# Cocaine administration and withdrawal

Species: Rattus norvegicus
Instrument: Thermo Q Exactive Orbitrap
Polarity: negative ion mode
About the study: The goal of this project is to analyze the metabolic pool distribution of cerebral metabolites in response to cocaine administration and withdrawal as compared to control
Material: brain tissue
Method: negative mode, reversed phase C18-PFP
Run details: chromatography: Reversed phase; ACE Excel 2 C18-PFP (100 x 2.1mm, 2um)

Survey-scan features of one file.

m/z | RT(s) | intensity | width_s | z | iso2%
452.2 | 277 | 1.9e4 | 4 | - | -
278.2 | 277 | 1.2e4 | 2 | 1 | -
474.3 | 277 | 1.1e4 | 7 | - | -
418.6 | 277 | 6.0e3 | 3 | - | -
388.2 | 277 | 6.0e3 | 9 | - | -
446.2 | 278 | 9.1e3 | 4 | - | -
297.2 | 278 | 7.4e3 | 3 | 1 | -
187.1 | 278 | 6.2e3 | 3 | - | -
529.8 | 278 | 5.8e3 | 4 | - | -
826.9 | 278 | 5.5e3 | 3 | - | -
621.5 | 278 | 2.9e4 | 2 | 1 | 17
398.9 | 279 | 1.6e4 | 2 | 1 | -
588.9 | 279 | 9.9e3 | 1 | - | -
421.2 | 279 | 8.2e3 | 3 | - | -
504.8 | 279 | 7.3e3 | 3 | - | -
463.4 | 279 | 6.6e3 | 3 | 1 | -
633.0 | 279 | 6.0e3 | 3 | - | -
737.2 | 279 | 5.5e3 | 3 | - | -
586.9 | 279 | 3.1e4 | 2 | - | -
588.2 | 279 | 1.8e4 | 2 | - | -
609.4 | 279 | 1.6e4 | 3 | 1 | -
631.2 | 279 | 8.2e3 | 2 | - | -
236.2 | 279 | 7.5e3 | 2 | - | -
506.0 | 279 | 6.4e3 | 2 | - | -
755.0 | 279 | 6.4e3 | 2 | 1 | -
221.2 | 279 | 5.4e3 | 3 | - | -
299.3 | 280 | 2.1e4 | 2 | 1 | -
522.7 | 280 | 1.3e4 | 2 | - | -
605.3 | 280 | 1.1e4 | 4 | - | -
649.3 | 280 | 1.0e4 | 2 | 1 | -
628.1 | 280 | 1.0e4 | 2 | - | -
626.9 | 280 | 9.9e3 | 3 | - | -
671.3 | 280 | 8.1e3 | 2 | 1 | -
416.4 | 280 | 7.9e3 | 4 | - | -
645.8 | 280 | 7.5e3 | 2 | 1 | -
453.3 | 280 | 6.7e3 | 5 | - | -
439.2 | 280 | 1.7e4 | 3 | - | -
667.3 | 280 | 1.7e4 | 2 | 1 | 22
689.4 | 280 | 1.4e4 | 3 | 1 | -
373.2 | 280 | 7.8e3 | 2 | - | -
795.4 | 280 | 7.1e3 | 3 | 1 | -
241.2 | 281 | 1.6e4 | 6 | - | -
375.1 | 281 | 8.3e3 | 2 | - | -
644.5 | 281 | 6.1e3 | 4 | - | -
901.3 | 281 | 5.4e3 | 4 | - | -
496.4 | 281 | 5.4e3 | 2 | - | -
414.3 | 281 | 6.8e3 | 2 | - | -
445.2 | 282 | 5.8e3 | 2 | - | -
348.5 | 282 | 5.7e3 | 6 | - | -
167.0 | 282 | 1.1e4 | 13 | - | -
448.1 | 283 | 8.0e3 | 3 | - | -
253.2 | 283 | 7.9e3 | 2 | - | -
877.6 | 283 | 6.3e3 | 4 | - | -
339.3 | 283 | 1.1e4 | 2 | - | -
401.0 | 283 | 9.5e3 | 12 | - | -
315.2 | 283 | 7.5e3 | 5 | - | -
441.0 | 283 | 6.7e3 | 3 | - | -
352.3 | 283 | 5.5e3 | 4 | - | -
357.3 | 284 | 1.8e4 | 5 | 1 | -
271.2 | 284 | 1.4e4 | 2 | - | -
206.9 | 284 | 8.4e3 | 4 | - | -
395.2 | 285 | 7.4e3 | 3 | - | -
301.2 | 285 | 9.1e3 | 3 | - | -
353.2 | 286 | 6.3e3 | 6 | - | -
193.1 | 287 | 6.1e3 | 2 | - | -
303.1 | 287 | 1.8e4 | 2 | - | -
425.2 | 287 | 1.6e4 | 2 | 1 | -
356.7 | 287 | 1.6e4 | 7 | - | -
213.2 | 287 | 1.2e4 | 3 | - | -
281.2 | 287 | 8.2e3 | 3 | - | -
363.0 | 288 | 8.7e3 | 2 | - | -
374.3 | 289 | 2.3e4 | 2 | 1 | -
227.2 | 289 | 1.7e4 | 2 | - | -
463.7 | 289 | 1.1e4 | 1 | - | -
348.1 | 289 | 1.0e4 | 2 | - | -
502.3 | 289 | 7.9e3 | 2 | - | -
350.1 | 289 | 7.0e3 | 2 | - | -
597.2 | 289 | 6.1e3 | 5 | - | -
505.8 | 289 | 1.8e4 | 2 | 1 | -
527.6 | 289 | 8.4e3 | 2 | 1 | -
228.4 | 289 | 7.8e3 | 10 | - | -
996.6 | 289 | 7.5e3 | 4 | - | -
508.1 | 289 | 5.8e3 | 4 | - | -
317.2 | 289 | 1.3e4 | 1 | 1 | -
209.2 | 289 | 8.7e3 | 2 | - | -
477.2 | 289 | 6.9e3 | 2 | - | -
405.2 | 290 | 1.2e4 | 2 | 1 | -
345.4 | 290 | 3.0e4 | 2 | 1 | -
344.5 | 290 | 2.4e4 | 2 | - | -
343.5 | 290 | 2.0e4 | 2 | - | -
327.2 | 290 | 1.1e4 | 3 | - | -
172.2 | 290 | 7.9e3 | 1 | - | -
367.5 | 290 | 7.0e3 | 3 | - | -
365.6 | 290 | 5.6e3 | 4 | - | -
860.6 | 290 | 5.4e3 | 3 | 1 | -
342.5 | 291 | 1.1e4 | 2 | - | -
341.4 | 291 | 9.1e3 | 2 | - | -
861.5 | 291 | 8.1e3 | 3 | 1 | -
340.5 | 291 | 5.7e3 | 2 | - | -
335.4 | 291 | 2.6e4 | 3 | 1 | -
859.5 | 291 | 5.5e3 | 6 | - | -
213.1 | 292 | 3.3e4 | 2 | 1 | -
156.2 | 292 | 3.2e4 | 1 | - | -
335.2 | 292 | 3.0e4 | 4 | 1 | -
419.1 | 292 | 1.6e4 | 2 | 1 | -
453.3 | 292 | 1.1e4 | 2 | - | -
325.3 | 292 | 9.0e3 | 3 | - | -
441.3 | 292 | 8.9e3 | 3 | - | -
671.3 | 292 | 5.5e3 | 1 | - | -
693.6 | 292 | 2.0e4 | 2 | 1 | -
337.3 | 292 | 1.8e4 | 2 | 1 | -
239.2 | 292 | 8.9e3 | 2 | - | -
715.5 | 292 | 6.6e3 | 3 | - | -
378.8 | 292 | 5.7e3 | 3 | - | -
217.2 | 292 | 5.7e3 | 3 | - | -
455.4 | 293 | 3.0e4 | 2 | 1 | -
787.2 | 293 | 8.8e3 | 3 | - | -
432.4 | 293 | 5.5e3 | 2 | - | -
287.2 | 293 | 2.8e4 | 2 | - | -
481.1 | 293 | 1.2e4 | 3 | - | -
383.3 | 293 | 1.1e4 | 2 | - | -
348.3 | 293 | 8.4e3 | 2 | - | -
180.2 | 293 | 8.0e3 | 2 | - | -
386.2 | 293 | 6.6e3 | 2 | - | -
477.3 | 293 | 6.1e3 | 3 | - | -
489.3 | 293 | 6.0e3 | 2 | - | -
395.2 | 294 | 9.2e3 | 3 | - | -
491.3 | 294 | 8.7e3 | 1 | - | -
838.0 | 294 | 8.3e3 | 2 | - | -
387.3 | 294 | 5.8e3 | 5 | - | -
795.6 | 294 | 5.6e3 | 3 | - | -
482.1 | 294 | 8.5e3 | 2 | - | -
670.5 | 294 | 8.3e3 | 2 | - | -
396.4 | 294 | 7.5e3 | 3 | - | -
516.4 | 294 | 7.2e3 | 2 | - | -
303.2 | 294 | 5.7e3 | 2 | - | -
485.4 | 294 | 5.6e3 | 5 | - | -
847.1 | 294 | 5.5e3 | 3 | - | -
236.1 | 294 | 3.3e4 | 2 | 1 | -
381.1 | 294 | 3.2e4 | 2 | 1 | -
380.3 | 294 | 2.1e4 | 3 | - | -
93.0 | 294 | 1.3e4 | 38 | - | -
257.1 | 294 | 1.2e4 | 2 | - | -
195.2 | 294 | 9.6e3 | 3 | - | -
235.1 | 294 | 8.6e3 | 2 | - | -
173.1 | 294 | 7.6e3 | 3 | - | -
811.4 | 294 | 7.3e3 | 3 | - | -
302.2 | 294 | 5.9e3 | 3 | - | -
281.2 | 295 | 1.4e4 | 2 | 1 | -
187.2 | 295 | 1.0e4 | 3 | - | -
307.3 | 295 | 1.0e4 | 3 | 1 | -
223.1 | 295 | 8.3e3 | 3 | - | -
522.8 | 295 | 5.8e3 | 3 | - | -
311.3 | 295 | 2.8e4 | 3 | 1 | -
183.2 | 295 | 1.3e4 | 2 | - | -
975.6 | 295 | 7.3e3 | 2 | - | -
535.4 | 296 | 1.6e4 | 2 | - | -
325.2 | 296 | 1.2e4 | 2 | - | -
848.3 | 296 | 1.2e4 | 3 | 1 | -
483.2 | 296 | 1.0e4 | 4 | - | -
390.3 | 296 | 7.6e3 | 4 | - | -
904.3 | 296 | 7.3e3 | 5 | - | -
565.4 | 296 | 6.6e3 | 5 | - | -
376.3 | 296 | 2.6e4 | 2 | 1 | -
391.1 | 296 | 6.3e3 | 6 | - | -
488.0 | 296 | 6.2e3 | 3 | - | -
360.2 | 296 | 5.4e3 | 3 | - | -
279.2 | 297 | 1.3e4 | 2 | - | -
206.9 | 297 | 6.5e3 | 2 | - | -
253.2 | 297 | 1.6e4 | 2 | - | -
250.2 | 297 | 1.4e4 | 2 | - | -
309.2 | 297 | 1.4e4 | 3 | - | -
265.3 | 297 | 1.1e4 | 2 | - | -
315.2 | 297 | 8.7e3 | 2 | - | -
268.2 | 298 | 9.3e3 | 2 | - | -
406.4 | 298 | 5.6e3 | 5 | - | -
339.3 | 298 | 2.1e4 | 2 | 1 | -
207.1 | 298 | 1.4e4 | 3 | - | -
219.2 | 298 | 6.5e3 | 16 | - | -
421.3 | 298 | 5.5e3 | 4 | - | -
449.2 | 299 | 3.2e4 | 2 | 1 | 22
399.3 | 299 | 1.4e4 | 2 | - | -
344.1 | 299 | 8.8e3 | 3 | - | -
931.5 | 299 | 8.6e3 | 3 | - | -
369.3 | 299 | 5.8e3 | 8 | - | -
400.4 | 299 | 1.9e4 | 3 | - | -
380.2 | 299 | 1.1e4 | 2 | - | -
382.2 | 299 | 9.9e3 | 2 | - | -
625.2 | 299 | 9.0e3 | 3 | - | -
350.3 | 299 | 7.8e3 | 3 | - | -
389.2 | 299 | 7.6e3 | 4 | - | -
322.3 | 299 | 6.7e3 | 3 | - | -
583.4 | 299 | 5.9e3 | 7 | - | -
457.1 | 299 | 5.8e3 | 3 | - | -
517.3 | 299 | 5.7e3 | 7 | - | -
286.5 | 299 | 5.4e3 | 7 | - | -
519.2 | 299 | 2.7e4 | 3 | 1 | 20
248.2 | 299 | 2.1e4 | 3 | - | -
325.3 | 299 | 1.9e4 | 3 | 1 | -
475.4 | 299 | 1.5e4 | 2 | - | -
277.2 | 299 | 1.3e4 | 2 | 1 | -
474.4 | 299 | 1.1e4 | 2 | - | -
433.4 | 299 | 7.6e3 | 3 | 1 | -
861.5 | 299 | 5.9e3 | 8 | - | -
195.1 | 300 | 2.2e4 | 2 | - | -
464.3 | 300 | 2.1e4 | 2 | - | -
486.4 | 300 | 9.9e3 | 1 | - | -
883.1 | 300 | 6.6e3 | 5 | - | -
289.2 | 300 | 6.4e3 | 4 | - | -
603.4 | 300 | 5.4e3 | 4 | - | -
343.3 | 300 | 1.6e4 | 3 | 1 | -
891.7 | 300 | 7.2e3 | 4 | - | -
859.0 | 300 | 7.0e3 | 4 | - | -
902.2 | 300 | 6.9e3 | 2 | - | -
557.4 | 300 | 6.4e3 | 6 | - | -
991.2 | 300 | 5.5e3 | 4 | - | -
596.8 | 301 | 2.2e4 | 2 | - | -
355.2 | 301 | 1.4e4 | 2 | - | -
505.3 | 301 | 1.4e4 | 2 | - | -
465.3 | 301 | 1.2e4 | 3 | - | -
575.2 | 301 | 1.1e4 | 3 | 1 | -
553.2 | 301 | 7.8e3 | 3 | - | -
558.2 | 301 | 7.1e3 | 3 | - | -
966.3 | 301 | 6.8e3 | 5 | - | -
610.9 | 301 | 6.4e3 | 3 | - | -
738.9 | 301 | 6.4e3 | 3 | 1 | -
785.3 | 301 | 6.0e3 | 2 | - | -
261.2 | 301 | 6.0e3 | 3 | - | -
292.1 | 301 | 3.5e4 | 2 | - | -
257.2 | 301 | 3.3e4 | 2 | - | -
453.1 | 301 | 2.6e4 | 2 | 1 | -
429.3 | 301 | 2.6e4 | 2 | 1 | -
513.0 | 301 | 2.1e4 | 2 | - | -
239.2 | 301 | 2.0e4 | 3 | - | -
921.1 | 301 | 1.7e4 | 1 | 1 | -
619.0 | 301 | 1.4e4 | 2 | 1 | -
574.6 | 301 | 1.3e4 | 3 | - | -
903.3 | 301 | 1.2e4 | 3 | - | -
490.4 | 301 | 1.2e4 | 3 | - | -
556.8 | 301 | 1.0e4 | 2 | - | -
860.5 | 301 | 7.7e3 | 3 | - | -
466.5 | 301 | 7.2e3 | 6 | - | -
630.2 | 301 | 6.5e3 | 5 | - | -
467.2 | 301 | 6.4e3 | 6 | - | -
527.3 | 301 | 6.1e3 | 4 | - | -
651.3 | 301 | 5.9e3 | 5 | - | -
524.3 | 301 | 5.9e3 | 3 | - | -
447.3 | 301 | 3.3e4 | 2 | - | -
313.3 | 301 | 1.9e4 | 6 | - | -
211.1 | 301 | 1.5e4 | 4 | 1 | -
217.2 | 301 | 1.3e4 | 2 | - | -
215.2 | 301 | 1.1e4 | 2 | - | -
700.1 | 301 | 8.6e3 | 2 | - | -
540.3 | 301 | 8.2e3 | 3 | - | -
530.9 | 301 | 8.2e3 | 2 | - | -
939.1 | 301 | 5.8e3 | 4 | - | -
629.3 | 301 | 5.5e3 | 5 | - | -
449.3 | 302 | 3.2e4 | 1 | 1 | -
235.2 | 302 | 2.4e4 | 3 | 1 | -
341.3 | 302 | 1.9e4 | 2 | - | -
195.0 | 302 | 1.8e4 | 2 | - | -
266.5 | 302 | 1.1e4 | 4 | - | -
525.2 | 302 | 7.5e3 | 8 | - | -
229.2 | 302 | 6.8e3 | 4 | - | -
857.0 | 302 | 6.4e3 | 4 | - | -
533.4 | 302 | 5.8e3 | 6 | - | -
639.3 | 302 | 5.8e3 | 5 | - | -
227.2 | 302 | 3.0e4 | 2 | - | -
511.2 | 302 | 9.6e3 | 2 | - | -
300.1 | 302 | 8.1e3 | 5 | - | -
393.2 | 302 | 7.3e3 | 7 | - | -
829.5 | 302 | 7.2e3 | 4 | - | -
127.1 | 302 | 5.7e3 | 3 | - | -
258.2 | 302 | 5.6e3 | 3 | - | -
607.6 | 303 | 2.5e4 | 3 | 1 | -
335.1 | 303 | 2.1e4 | 4 | 1 | -
328.2 | 303 | 1.2e4 | 5 | - | -
288.9 | 303 | 9.3e3 | 2 | - | -
433.2 | 303 | 6.7e3 | 4 | - | -
349.2 | 303 | 6.6e3 | 5 | - | -
687.1 | 303 | 6.2e3 | 4 | - | -
469.4 | 303 | 6.1e3 | 5 | - | -
531.4 | 303 | 6.1e3 | 3 | - | -
365.4 | 303 | 5.6e3 | 4 | - | -
637.5 | 303 | 7.1e3 | 2 | - | -
307.1 | 303 | 6.5e3 | 3 | - | -
978.4 | 303 | 6.2e3 | 4 | - | -
672.8 | 303 | 5.9e3 | 3 | - | -
535.3 | 303 | 5.7e3 | 3 | - | -
627.2 | 303 | 5.6e3 | 6 | - | -
353.0 | 304 | 1.5e4 | 2 | - | -
230.2 | 304 | 1.4e4 | 3 | - | -
358.1 | 304 | 9.3e3 | 5 | - | -
965.0 | 304 | 8.4e3 | 6 | - | -
477.3 | 304 | 7.9e3 | 3 | - | -
673.6 | 304 | 7.3e3 | 4 | - | -
560.5 | 304 | 7.0e3 | 2 | - | -
436.8 | 304 | 7.0e3 | 4 | - | -
509.1 | 304 | 6.9e3 | 3 | - | -
955.3 | 304 | 6.6e3 | 6 | - | -
373.2 | 304 | 6.5e3 | 14 | - | -
291.2 | 304 | 2.1e4 | 4 | - | -
459.2 | 304 | 1.7e4 | 3 | - | -
813.2 | 304 | 1.3e4 | 3 | - | -
206.3 | 304 | 1.2e4 | 4 | - | -
413.3 | 304 | 9.0e3 | 4 | - | -
441.3 | 304 | 8.7e3 | 3 | - | -
371.2 | 304 | 8.1e3 | 7 | - | -
414.3 | 304 | 8.0e3 | 10 | - | -
948.6 | 304 | 7.7e3 | 4 | - | -
418.4 | 304 | 7.2e3 | 6 | - | -
814.9 | 304 | 6.9e3 | 6 | - | -
418.9 | 304 | 6.8e3 | 5 | - | -
573.2 | 304 | 6.4e3 | 7 | - | -
821.2 | 304 | 5.5e3 | 4 | 1 | -
185.0 | 305 | 3.2e4 | 3 | 1 | -
361.2 | 305 | 2.1e4 | 3 | - | -
721.2 | 305 | 1.0e4 | 3 | - | -
382.3 | 305 | 9.4e3 | 4 | - | -
396.2 | 305 | 9.1e3 | 5 | - | -
205.2 | 305 | 7.9e3 | 6 | - | -
868.9 | 305 | 7.7e3 | 3 | - | -
444.2 | 305 | 7.3e3 | 6 | - | -
481.5 | 305 | 7.3e3 | 8 | - | -
885.9 | 305 | 6.7e3 | 6 | - | -
206.8 | 305 | 6.6e3 | 10 | - | -
374.3 | 305 | 6.6e3 | 6 | - | -
577.3 | 305 | 6.3e3 | 4 | - | -
619.5 | 305 | 6.3e3 | 3 | - | -
149.1 | 305 | 6.3e3 | 2 | - | -
880.5 | 305 | 6.2e3 | 6 | - | -
564.7 | 305 | 6.2e3 | 2 | - | -
981.0 | 305 | 6.0e3 | 4 | - | -
378.4 | 305 | 5.7e3 | 10 | - | -
617.3 | 305 | 5.7e3 | 5 | - | -
385.3 | 305 | 1.1e4 | 3 | - | -
370.4 | 305 | 1.1e4 | 5 | - | -
811.9 | 305 | 8.1e3 | 4 | 1 | -
524.7 | 305 | 7.4e3 | 3 | - | -
572.3 | 305 | 6.8e3 | 3 | - | -
633.3 | 305 | 6.1e3 | 9 | - | -
591.5 | 305 | 6.1e3 | 3 | - | -
476.9 | 305 | 5.7e3 | 3 | - | -
872.5 | 305 | 5.5e3 | 10 | - | -
334.5 | 305 | 1.6e4 | 6 | - | -
517.2 | 305 | 1.4e4 | 3 | - | -
519.3 | 305 | 6.9e3 | 5 | - | -
525.9 | 305 | 5.9e3 | 3 | - | -
916.8 | 305 | 5.9e3 | 7 | - | -
734.5 | 305 | 5.7e3 | 6 | - | -
600.6 | 305 | 5.5e3 | 3 | - | -
209.2 | 306 | 2.2e4 | 2 | - | -
265.2 | 306 | 2.1e4 | 2 | - | -
145.0 | 306 | 1.5e4 | 8 | - | -
479.3 | 306 | 1.5e4 | 3 | - | -
245.2 | 306 | 1.0e4 | 2 | - | -
412.4 | 306 | 9.5e3 | 4 | - | -
900.2 | 306 | 9.1e3 | 3 | - | -
621.2 | 306 | 6.5e3 | 5 | - | -
649.2 | 306 | 6.5e3 | 3 | - | -
919.4 | 306 | 5.5e3 | 4 | - | -
325.3 | 306 | 1.2e4 | 3 | 1 | -
926.0 | 306 | 6.1e3 | 4 | - | -
487.3 | 306 | 5.8e3 | 3 | - | -
620.1 | 306 | 5.4e3 | 5 | - | -
315.3 | 307 | 2.7e4 | 2 | - | -
448.4 | 307 | 1.7e4 | 4 | - | -
314.5 | 307 | 1.1e4 | 3 | - | -
887.3 | 307 | 7.4e3 | 3 | - | -
504.4 | 307 | 6.8e3 | 3 | - | -
411.4 | 307 | 6.6e3 | 4 | - | -
193.2 | 307 | 5.8e3 | 5 | - | -
301.1 | 307 | 3.5e4 | 2 | 1 | -
463.2 | 307 | 2.2e4 | 2 | 1 | -
883.3 | 307 | 1.6e4 | 2 | 1 | -
905.9 | 307 | 1.2e4 | 3 | - | -
874.4 | 307 | 1.0e4 | 4 | - | -
335.2 | 307 | 1.0e4 | 3 | - | -
264.5 | 307 | 8.0e3 | 2 | - | -
987.7 | 307 | 7.8e3 | 4 | - | -
503.2 | 307 | 7.1e3 | 5 | - | -
611.4 | 307 | 6.7e3 | 4 | - | -
527.0 | 307 | 6.6e3 | 7 | - | -
864.3 | 307 | 6.5e3 | 8 | - | -
863.2 | 307 | 6.4e3 | 4 | - | -
367.3 | 307 | 6.3e3 | 8 | - | -
898.3 | 307 | 6.0e3 | 8 | - | -
785.4 | 307 | 5.9e3 | 3 | - | -
850.5 | 307 | 5.8e3 | 12 | - | -
681.4 | 308 | 2.9e4 | 2 | 1 | -
329.3 | 308 | 1.4e4 | 2 | - | -
432.2 | 308 | 1.2e4 | 2 | - | -
745.1 | 308 | 9.1e3 | 3 | - | -
703.2 | 308 | 8.6e3 | 3 | 1 | -
499.2 | 308 | 7.3e3 | 6 | - | -
809.0 | 308 | 7.1e3 | 4 | - | -
421.2 | 308 | 7.1e3 | 5 | - | -
802.2 | 308 | 7.0e3 | 3 | - | -
443.0 | 308 | 6.8e3 | 4 | - | -
907.9 | 308 | 5.8e3 | 3 | - | -
